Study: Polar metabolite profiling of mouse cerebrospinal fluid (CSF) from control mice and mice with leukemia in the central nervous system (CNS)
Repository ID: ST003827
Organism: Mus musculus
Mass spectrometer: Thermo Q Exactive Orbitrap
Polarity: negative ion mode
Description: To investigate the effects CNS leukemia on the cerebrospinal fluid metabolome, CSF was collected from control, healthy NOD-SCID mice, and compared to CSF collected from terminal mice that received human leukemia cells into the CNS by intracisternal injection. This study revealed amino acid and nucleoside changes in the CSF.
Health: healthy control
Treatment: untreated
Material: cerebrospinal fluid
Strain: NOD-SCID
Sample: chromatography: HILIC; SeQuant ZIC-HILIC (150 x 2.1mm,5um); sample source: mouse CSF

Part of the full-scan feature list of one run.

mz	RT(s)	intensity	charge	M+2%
444.047	555	6.5e5	-	-
464.073	555	6.2e5	-	-
425.004	555	5.9e5	-	-
133.041	555	5.1e5	-	-
380.037	555	5.1e5	-	-
226.997	555	4.6e5	-	-
245.013	555	4.5e5	-	-
170.046	555	4.5e5	-	-
549.091	555	4.3e5	-	-
156.996	555	4.3e5	-	-
417.048	556	9.4e5	-	-
168.030	557	7.4e5	-	-
128.007	557	5.9e5	-	-
191.027	557	5.0e5	-	-
186.041	557	4.3e5	-	-
264.073	558	3.3e6	-	-
140.035	558	2.2e6	-	-
130.999	558	2.0e6	-	-
392.037	558	1.4e6	-	-
120.038	558	1.0e6	-	-
112.040	558	9.1e5	-	-
191.029	558	8.7e5	-	-
342.062	558	7.1e5	-	-
145.057	558	6.5e5	-	-
126.003	560	9.2e5	-	-
87.045	560	5.1e5	-	-
172.062	560	4.7e5	-	-
271.004	560	4.7e5	-	-
175.014	561	9.8e5	-	-
191.013	561	9.2e5	-	-
218.039	561	8.4e5	-	-
113.036	561	8.1e5	-	-
181.062	561	8.0e5	-	-
125.044	561	7.5e5	-	-
163.051	561	6.6e5	-	-
94.030	561	5.1e5	-	-
289.037	561	5.1e5	-	-
177.067	561	4.8e5	-	-
155.001	563	4.7e6	-	-
257.982	563	4.1e6	1	-
